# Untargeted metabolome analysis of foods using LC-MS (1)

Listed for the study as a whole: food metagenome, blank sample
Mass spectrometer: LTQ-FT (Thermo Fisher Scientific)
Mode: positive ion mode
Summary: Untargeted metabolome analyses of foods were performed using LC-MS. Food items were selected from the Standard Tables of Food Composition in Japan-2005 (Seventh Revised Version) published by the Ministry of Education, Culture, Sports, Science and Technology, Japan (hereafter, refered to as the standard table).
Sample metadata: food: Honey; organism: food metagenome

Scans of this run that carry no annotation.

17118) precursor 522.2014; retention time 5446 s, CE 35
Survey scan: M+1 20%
209.0829; 532
324.9398; 539
345.2573; 139
363.8281; 303
410.0239; 182
434.3599; 1000
458.3027; 816
474.9687; 103
475.7476; 150
487.3032; 673
490.0189; 336
491.9128; 210
503.4739; 847
504.3078; 215
505.4904; 295

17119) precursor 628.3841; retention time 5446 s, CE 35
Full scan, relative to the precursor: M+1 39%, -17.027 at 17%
374.2454; 21
507.1881; 89
508.2726; 58
611.2002; 1000
612.3485; 617

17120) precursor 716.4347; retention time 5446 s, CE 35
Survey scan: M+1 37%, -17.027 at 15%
311.2913; 23
356.7328; 22
373.2822; 70
374.3647; 37
402.3550; 23
417.0646; 39
446.1241; 37
504.8378; 44
507.5054; 22
549.1111; 29
550.5428; 26
559.5922; 48
592.7457; 25
593.6599; 23
594.9570; 195
596.2667; 87
611.1238; 27
612.2520; 26
673.0404; 22
699.2623; 786
700.3041; 1000
707.6922; 27

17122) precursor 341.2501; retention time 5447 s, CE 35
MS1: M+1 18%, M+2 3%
137.0151; 32
249.1777; 46
301.2649; 62
307.3358; 47
324.6870; 100
325.2982; 1000

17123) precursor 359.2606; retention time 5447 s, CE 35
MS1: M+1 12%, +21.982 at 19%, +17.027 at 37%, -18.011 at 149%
233.0562; 46
247.1907; 110
251.2309; 258
253.2435; 31
257.9019; 26
302.1516; 26
328.2949; 61
330.3187; 27
341.2812; 1000

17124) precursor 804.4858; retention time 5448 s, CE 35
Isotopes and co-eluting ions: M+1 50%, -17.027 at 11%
265.0993; 37
269.3040; 30
280.0287; 42
295.1190; 23
309.2580; 42
353.2961; 29
373.1968; 57
396.9822; 23
419.2199; 48
441.2551; 51
445.2753; 29
551.4366; 24
563.0352; 21
566.9292; 24
596.5964; 35
630.9809; 32
665.7639; 28
680.8666; 30
683.4128; 205
699.2874; 25
743.2011; 128
787.2752; 1000

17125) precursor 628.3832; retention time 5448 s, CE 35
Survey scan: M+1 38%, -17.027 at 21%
401.2393; 28
418.0486; 27
507.2174; 228
508.1295; 98
550.4864; 22
611.2333; 1000
612.3079; 809

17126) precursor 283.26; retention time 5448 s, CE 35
94.9765; 91
100.9012; 79
109.0423; 66
110.9630; 48
114.9659; 49
120.9739; 41
122.9956; 51
135.1172; 185
149.1562; 69
150.9420; 47
163.0605; 89
165.2134; 60
177.1967; 74
187.0604; 56
199.1649; 41
225.1880; 134
237.1018; 46
242.1905; 36
246.7809; 77
255.2971; 48
265.2230; 1000
266.1283; 46

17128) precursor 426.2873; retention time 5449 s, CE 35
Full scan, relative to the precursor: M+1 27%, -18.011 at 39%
120.9821; 46
135.0757; 88
159.1850; 56
209.0960; 40
212.2350; 259
225.2858; 69
282.2785; 154
298.2723; 65
315.0036; 80
318.2534; 56
328.3813; 119
339.3105; 71
352.1523; 120
360.1953; 66
362.4368; 49
367.7895; 46
371.4455; 93
380.0712; 33
389.9450; 241
391.3021; 85
407.9336; 1000
409.3348; 202

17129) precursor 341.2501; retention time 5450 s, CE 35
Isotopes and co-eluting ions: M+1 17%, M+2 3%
136.9712; 22
247.1219; 22
249.2744; 27
325.3044; 1000

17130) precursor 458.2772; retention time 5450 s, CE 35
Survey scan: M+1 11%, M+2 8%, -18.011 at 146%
213.2579; 78
243.1857; 158
302.2829; 92
340.2773; 145
367.3371; 198
390.8918; 376
405.2604; 43
412.8817; 30
417.3488; 88
423.4742; 283
427.7390; 46
440.0547; 1000
440.8416; 325

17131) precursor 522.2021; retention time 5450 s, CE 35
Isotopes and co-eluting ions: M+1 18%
181.1794; 218
326.2313; 263
335.7906; 61
371.6681; 143
385.3414; 123
397.1449; 178
466.7137; 88
477.3220; 219
490.5636; 339
504.1607; 1000

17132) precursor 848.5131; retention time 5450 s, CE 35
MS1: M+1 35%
264.9867; 67
290.6933; 30
299.3074; 70
313.1854; 49
373.3788; 98
401.2005; 83
417.3971; 78
476.0109; 50
504.8021; 107
523.3923; 35
549.1730; 106
551.3626; 28
558.4030; 28
592.9705; 64
637.4587; 46
681.1943; 30
683.0816; 65
686.3820; 52
727.2839; 68
812.7314; 53
830.6379; 125
831.3678; 1000

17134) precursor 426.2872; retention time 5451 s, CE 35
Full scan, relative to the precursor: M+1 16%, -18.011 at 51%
157.0945; 154
161.9547; 56
207.0011; 52
267.1816; 164
281.1733; 165
285.0145; 92
302.2982; 63
317.0753; 57
328.2891; 157
339.2899; 243
357.2744; 85
359.0450; 122
360.1959; 195
374.1851; 58
376.0753; 59
382.1986; 114
390.4157; 122
395.2761; 93
398.0816; 124
408.1107; 1000
409.1106; 272
411.3995; 139

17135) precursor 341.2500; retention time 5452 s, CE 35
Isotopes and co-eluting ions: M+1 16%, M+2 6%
175.0165; 23
249.2209; 35
301.1291; 58
307.2029; 35
325.3128; 1000

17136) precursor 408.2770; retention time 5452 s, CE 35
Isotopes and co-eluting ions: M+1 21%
137.0022; 91
187.0417; 216
189.8718; 112
191.1175; 64
201.0922; 91
204.1346; 65
209.1515; 62
224.7693; 163
256.1950; 91
273.2817; 196
285.2449; 62
287.2428; 171
337.1837; 193
348.2025; 185
352.3497; 82
359.2064; 602
362.1896; 112
365.7194; 171
372.8304; 234
389.2671; 253
390.2060; 1000
391.0605; 546

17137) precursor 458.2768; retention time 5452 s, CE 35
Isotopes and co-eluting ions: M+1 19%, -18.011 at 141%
161.0194; 54
183.1594; 33
197.1100; 64
259.9287; 60
274.0686; 39
289.3189; 46
323.1033; 56
325.2534; 73
335.0955; 37
362.7057; 31
382.9744; 81
386.8441; 70
408.2243; 66
409.2588; 101
411.4397; 47
422.4836; 127
427.1253; 106
430.4608; 50
439.2894; 95
440.2014; 1000
441.4422; 203
448.7317; 122

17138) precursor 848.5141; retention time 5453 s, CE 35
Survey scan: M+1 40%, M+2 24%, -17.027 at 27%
226.1610; 115
377.7064; 32
415.4102; 145
725.4964; 183
745.0980; 52
756.2548; 138
793.7038; 52
829.9943; 101
831.4030; 1000

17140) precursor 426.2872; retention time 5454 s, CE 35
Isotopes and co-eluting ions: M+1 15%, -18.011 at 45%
131.1760; 44
135.1369; 55
172.9202; 26
213.0444; 33
233.9689; 53
245.2687; 39
273.0927; 52
279.3465; 26
314.1908; 52
332.1989; 97
339.1862; 68
360.0903; 65
382.8002; 79
390.2961; 93
391.0930; 62
394.7564; 182
408.1574; 1000
409.3436; 53

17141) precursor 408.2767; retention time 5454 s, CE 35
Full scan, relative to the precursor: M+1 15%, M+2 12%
118.9517; 171
143.1327; 75
163.0873; 80
183.2231; 100
219.1524; 75
245.2206; 58
246.2261; 87
250.7908; 120
281.3110; 59
316.2993; 61
318.2563; 82
325.3337; 73
341.3320; 173
345.2293; 127
353.2923; 63
355.2747; 226
359.2349; 308
362.0579; 73
363.1240; 92
371.9875; 79
373.1462; 93
390.3733; 1000

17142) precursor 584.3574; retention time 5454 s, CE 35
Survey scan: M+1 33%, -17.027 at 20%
463.0732; 141
468.2427; 28
565.6723; 29
567.2499; 1000

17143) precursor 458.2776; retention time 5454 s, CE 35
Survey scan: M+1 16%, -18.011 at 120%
133.0739; 64
171.0082; 49
181.1141; 60
224.0721; 55
232.2615; 50
252.1690; 56
315.0222; 108
339.1896; 129
354.1768; 113
355.1778; 56
358.2950; 56
363.3927; 48
372.1729; 73
391.2720; 92
408.8711; 148
411.3184; 87
413.9589; 60
415.1248; 68
422.9509; 302
439.1928; 180
440.2634; 1000
441.2314; 117

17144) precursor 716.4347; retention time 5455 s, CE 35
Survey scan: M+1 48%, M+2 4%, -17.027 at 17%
221.2399; 114
448.8295; 59
523.2461; 94
537.3331; 97
595.5159; 199
596.4269; 44
699.3367; 1000
700.5391; 523

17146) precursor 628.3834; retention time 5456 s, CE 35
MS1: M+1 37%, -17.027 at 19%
507.2508; 152
611.2722; 1000

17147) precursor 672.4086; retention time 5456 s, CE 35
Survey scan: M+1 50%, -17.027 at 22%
357.0999; 35
373.3370; 34
401.3209; 21
551.1282; 159
653.3901; 28
655.2123; 1000

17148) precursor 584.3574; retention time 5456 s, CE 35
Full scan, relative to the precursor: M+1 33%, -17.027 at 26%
463.2515; 102
567.2948; 1000

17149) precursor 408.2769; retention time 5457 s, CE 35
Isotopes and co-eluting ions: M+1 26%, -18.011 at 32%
121.0029; 111
122.8658; 118
145.0947; 134
178.9955; 122
214.0663; 118
265.2647; 428
273.3001; 288
281.0705; 141
286.9580; 130
307.2227; 154
317.9772; 170
323.1493; 349
337.1951; 528
340.9811; 135
343.0591; 109
355.3372; 431
358.8944; 423
373.0235; 281
377.4280; 208
379.8540; 245
390.3291; 1000
391.1121; 403

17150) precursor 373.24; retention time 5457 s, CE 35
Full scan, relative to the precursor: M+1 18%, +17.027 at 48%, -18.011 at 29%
134.9534; 50
175.0737; 47
187.0385; 71
201.1312; 62
225.0157; 30
257.1012; 61
259.1983; 103
279.3282; 121
281.2756; 216
282.0775; 73
282.8127; 37
287.0703; 37
289.9415; 43
311.3216; 91
313.1083; 93
324.2012; 36
327.2296; 74
337.1837; 209
339.3364; 132
355.3197; 1000
356.2810; 112
363.8402; 129

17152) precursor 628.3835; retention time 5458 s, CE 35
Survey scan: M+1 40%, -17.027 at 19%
463.2324; 35
507.2150; 225
593.4077; 46
610.7302; 197
611.3388; 1000

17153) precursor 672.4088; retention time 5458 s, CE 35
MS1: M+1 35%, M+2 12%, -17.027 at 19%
224.8706; 23
312.8813; 24
373.1033; 47
549.2241; 27
551.2097; 109
567.1857; 27
568.3132; 27
655.1566; 1000

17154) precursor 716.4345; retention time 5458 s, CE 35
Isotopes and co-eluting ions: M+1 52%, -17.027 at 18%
269.3223; 26
313.3552; 43
416.6844; 29
448.2656; 59
507.2379; 26
554.7134; 42
595.4488; 91
611.5004; 51
644.8132; 168
667.1002; 44
699.2506; 1000

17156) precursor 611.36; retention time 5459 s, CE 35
264.7273; 44
267.0844; 57
269.2321; 27
295.1203; 49
307.3180; 25
313.0005; 33
315.0898; 26
342.3240; 26
355.2675; 71
356.2071; 156
373.3378; 33
403.3672; 55
417.0498; 23
418.8021; 27
422.7195; 33
507.1881; 1000
523.4518; 23
534.7059; 27
566.9431; 27
583.0095; 46
593.5287; 65
594.5343; 24

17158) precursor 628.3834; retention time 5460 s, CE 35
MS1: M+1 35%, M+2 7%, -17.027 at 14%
507.2393; 111
611.2803; 1000

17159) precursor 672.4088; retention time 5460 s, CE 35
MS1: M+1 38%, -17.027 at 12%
373.1844; 44
417.2556; 39
445.3279; 54
462.9199; 26
481.5543; 25
505.1809; 33
551.3754; 62
611.2966; 35
637.3154; 29
640.0832; 21
653.5855; 42
655.3226; 1000

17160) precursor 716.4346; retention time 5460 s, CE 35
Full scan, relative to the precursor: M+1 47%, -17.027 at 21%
356.8707; 31
373.0584; 28
491.8906; 26
595.3035; 121
611.2944; 28
698.1309; 43
699.2472; 1000

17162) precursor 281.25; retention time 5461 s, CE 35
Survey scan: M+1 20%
94.9078; 81
109.1020; 55
112.8807; 60
149.0743; 88
163.1342; 105
169.1159; 235
175.1709; 72
183.0669; 115
191.0273; 64
199.9104; 41
205.1484; 43
221.0756; 64
223.1709; 115
225.0945; 39
235.2868; 70
237.2633; 75
239.2863; 426
245.2701; 899
249.9960; 68
253.2298; 86
263.2434; 1000
265.1118; 40

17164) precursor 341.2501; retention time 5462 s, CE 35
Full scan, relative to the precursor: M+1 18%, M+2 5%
173.1404; 21
187.1059; 25
247.2071; 27
305.2544; 25
323.2810; 1000

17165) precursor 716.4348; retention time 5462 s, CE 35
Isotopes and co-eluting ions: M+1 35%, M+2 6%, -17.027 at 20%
373.2184; 31
417.0886; 35
505.0165; 21
595.2588; 106
611.1906; 37
655.2493; 48
681.0952; 28
699.2256; 1000

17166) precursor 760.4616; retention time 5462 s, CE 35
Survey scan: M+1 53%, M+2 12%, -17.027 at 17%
269.1961; 38
271.0364; 66
313.0477; 62
373.1537; 70
417.0339; 63
460.9494; 62
477.4575; 32
479.1038; 91
489.3376; 24
549.3527; 50
551.2010; 27
639.2028; 191
655.2361; 60
656.2576; 33
742.3386; 51
743.2977; 1000

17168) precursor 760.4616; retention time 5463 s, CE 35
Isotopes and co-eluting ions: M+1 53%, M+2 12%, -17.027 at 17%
221.9631; 39
269.2613; 198
339.1284; 122
417.3122; 94
464.2034; 30
505.3069; 69
596.2728; 127
621.9266; 32
639.3832; 76
742.7813; 67
743.5086; 228
744.3223; 1000

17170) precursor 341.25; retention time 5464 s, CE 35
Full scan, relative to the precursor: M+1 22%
142.9895; 26
247.1889; 47
295.2923; 22
305.1049; 33
313.1243; 21
323.3247; 1000

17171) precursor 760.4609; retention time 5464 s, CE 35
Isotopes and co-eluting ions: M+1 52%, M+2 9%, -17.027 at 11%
224.9344; 45
329.1193; 25
353.0775; 24
373.2259; 26
401.0681; 23
417.0406; 51
444.7871; 28
507.4480; 21
549.0599; 45
593.2205; 38
595.2462; 30
637.3347; 20
639.3107; 251
655.0759; 36
699.1290; 101
702.9521; 30
743.3180; 1000

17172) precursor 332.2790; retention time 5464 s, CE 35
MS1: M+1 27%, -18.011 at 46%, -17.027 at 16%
107.1355; 42
189.1843; 106
207.9789; 112
240.9826; 29
251.2238; 32
261.2198; 56
262.1522; 161
272.2401; 46
279.2212; 1000
291.0518; 152
301.2079; 81
303.9829; 112
313.9519; 178
315.2845; 44

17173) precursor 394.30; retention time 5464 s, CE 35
249.1926; 265
303.7705; 605
325.1577; 223
327.2895; 264
341.3312; 1000
344.7127; 270
359.3344; 646
362.1985; 206
376.1375; 774
377.4554; 216

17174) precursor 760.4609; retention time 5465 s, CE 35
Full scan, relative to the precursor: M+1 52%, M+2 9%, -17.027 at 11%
309.2045; 34
329.3398; 44
357.0417; 24
372.2117; 22
374.1123; 28
441.3004; 56
446.7524; 27
491.0502; 26
536.4348; 39
551.2084; 81
568.2539; 33
603.9947; 39
622.2642; 23
638.2591; 52
639.4695; 99
640.4987; 123
681.1240; 26
700.3637; 33
723.8220; 25
725.3229; 33
726.3814; 31
744.2135; 1000

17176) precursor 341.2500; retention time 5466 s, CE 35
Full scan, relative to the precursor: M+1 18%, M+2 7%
143.0222; 39
186.9765; 33
247.2269; 40
305.3407; 37
313.3745; 21
323.2683; 1000

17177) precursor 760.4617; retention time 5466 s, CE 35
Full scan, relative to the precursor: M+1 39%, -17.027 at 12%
225.1480; 86
239.2310; 29
251.0084; 63
269.0806; 24
309.3181; 20
312.9058; 36
373.3698; 50
408.2771; 36
441.1659; 154
505.2824; 36
568.6576; 33
638.9091; 64
639.5231; 158
654.9118; 137
699.4583; 24
714.1279; 35
743.3937; 1000

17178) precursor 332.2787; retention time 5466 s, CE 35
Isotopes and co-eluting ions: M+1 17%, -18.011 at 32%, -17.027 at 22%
123.0934; 145
127.0756; 130
152.9756; 115
165.0724; 128
203.2272; 114
207.0359; 148
220.9872; 155
223.0984; 98
227.0962; 86
239.3035; 130
248.2511; 131
255.1634; 176
272.1193; 136
279.1793; 1000
282.8564; 170
291.1469; 208
297.1890; 234
300.9771; 109
302.0417; 86
303.9463; 114
314.0369; 862
314.8250; 584

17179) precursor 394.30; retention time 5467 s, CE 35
159.9559; 265
168.9256; 114
227.2893; 133
277.0742; 202
282.0590; 67
315.0137; 97
332.1893; 139
341.1926; 128
345.1465; 56
346.3608; 240
358.3656; 155
359.2206; 175
376.1568; 1000
377.2309; 883

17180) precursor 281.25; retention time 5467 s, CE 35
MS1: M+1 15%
95.1261; 39
116.0076; 32
121.0933; 35
133.0630; 41
135.1353; 67
147.0609; 74
151.1252; 52
163.1082; 160
165.1980; 61
169.1901; 62
203.1643; 64
205.2467; 114
211.1956; 60
221.0836; 55
236.0577; 36
239.2999; 283
240.0247; 95
245.2863; 1000
250.1264; 34
263.2554; 876
266.2293; 62
272.3239; 292

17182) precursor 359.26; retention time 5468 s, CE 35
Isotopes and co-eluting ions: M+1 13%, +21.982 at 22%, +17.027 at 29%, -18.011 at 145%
186.9274; 31
190.9405; 40
198.9829; 40
251.1966; 568
315.3204; 49
323.3362; 68
341.3539; 1000

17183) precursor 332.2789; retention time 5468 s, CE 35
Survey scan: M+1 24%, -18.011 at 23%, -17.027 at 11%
98.9253; 587
124.1451; 449
167.1263; 500
185.1653; 447
213.1455; 764
223.1781; 370
282.9690; 1000
287.3366; 313
304.1397; 409
314.9525; 533

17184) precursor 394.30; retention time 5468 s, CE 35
140.8372; 258
156.8957; 383
184.8745; 179
214.2037; 744
331.2652; 139
334.4005; 367
338.9879; 480
341.3961; 509
353.1117; 848
376.1165; 1000

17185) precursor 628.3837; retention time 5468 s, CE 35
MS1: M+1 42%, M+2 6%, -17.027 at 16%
373.0549; 33
507.0687; 40
508.3221; 143
593.1051; 50
611.3716; 1000
612.2285; 347

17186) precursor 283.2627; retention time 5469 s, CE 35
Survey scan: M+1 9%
92.8697; 24
99.0308; 41
100.8966; 80
106.9715; 31
115.9035; 23
127.0045; 21
136.9240; 31
137.9007; 27
143.1008; 41
155.1098; 27
177.1743; 54
195.2067; 45
198.9980; 23
210.9725; 48
221.2279; 35
224.9770; 91
227.0282; 22
239.0989; 91
240.9454; 53
247.2982; 515
265.2642; 1000

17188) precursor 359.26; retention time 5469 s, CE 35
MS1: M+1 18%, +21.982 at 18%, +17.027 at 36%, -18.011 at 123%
187.1737; 34
233.1399; 35
247.2424; 33
251.2640; 281
265.2656; 135
314.6963; 42
322.9091; 22
341.2510; 1000

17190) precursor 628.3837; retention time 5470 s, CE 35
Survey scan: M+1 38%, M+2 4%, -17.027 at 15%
507.1910; 146
508.2245; 41
611.2551; 1000
612.2975; 555

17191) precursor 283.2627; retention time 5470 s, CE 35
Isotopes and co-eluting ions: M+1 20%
95.0796; 97
96.9953; 21
101.0386; 44
106.8902; 26
110.9021; 36
115.0696; 32
121.0242; 76
135.0319; 136
137.1722; 32
154.9660; 35
160.9982; 40
165.0525; 28
177.1237; 119
191.1877; 57
195.1978; 39
198.7954; 27
206.7766; 33
224.9695; 133
237.2583; 35
241.2987; 31
247.2305; 394
265.1758; 1000

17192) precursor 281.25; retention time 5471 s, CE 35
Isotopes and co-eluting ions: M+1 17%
94.9244; 44
109.1133; 43
123.0039; 55
132.9747; 64
138.9668; 34
150.8993; 38
155.1157; 37
163.0609; 45
168.9608; 110
175.0765; 75
182.9920; 149
191.0832; 75
200.2550; 41
205.1310; 62
219.0857; 40
221.0217; 110
223.1528; 184
234.9482; 68
239.2372; 448
245.2849; 517
249.1363; 39
263.1612; 1000

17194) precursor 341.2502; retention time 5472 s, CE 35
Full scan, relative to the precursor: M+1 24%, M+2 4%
108.9746; 33
137.0401; 26
151.0499; 24
174.9663; 21
301.2271; 94
307.1941; 95
324.6632; 134
325.3741; 1000

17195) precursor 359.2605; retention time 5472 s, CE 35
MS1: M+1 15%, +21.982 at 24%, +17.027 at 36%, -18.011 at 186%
233.1711; 23
247.2201; 26
251.2776; 292
265.3264; 137
315.3010; 40
323.2612; 60
341.2776; 1000

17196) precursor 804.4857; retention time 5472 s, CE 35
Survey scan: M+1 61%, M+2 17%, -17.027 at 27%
373.2704; 69
417.2006; 28
505.2263; 23
549.0754; 30
565.0827; 26
625.6530; 27
642.1501; 23
683.3476; 109
698.5845; 28
699.5285; 37
724.8848; 28
743.3564; 111
787.2179; 1000

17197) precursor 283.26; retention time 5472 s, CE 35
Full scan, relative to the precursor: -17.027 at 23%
81.0595; 52
95.1320; 38
101.0257; 22
107.8909; 24
109.0978; 85
114.9943; 52
120.8365; 73
134.9851; 94
149.0923; 64
151.0694; 37
160.9917; 22
163.1386; 112
180.9910; 47
194.9129; 27
205.2368; 67
206.8875; 24
227.2109; 23
229.0156; 44
239.2371; 45
247.2962; 272
248.2118; 30
265.2619; 1000
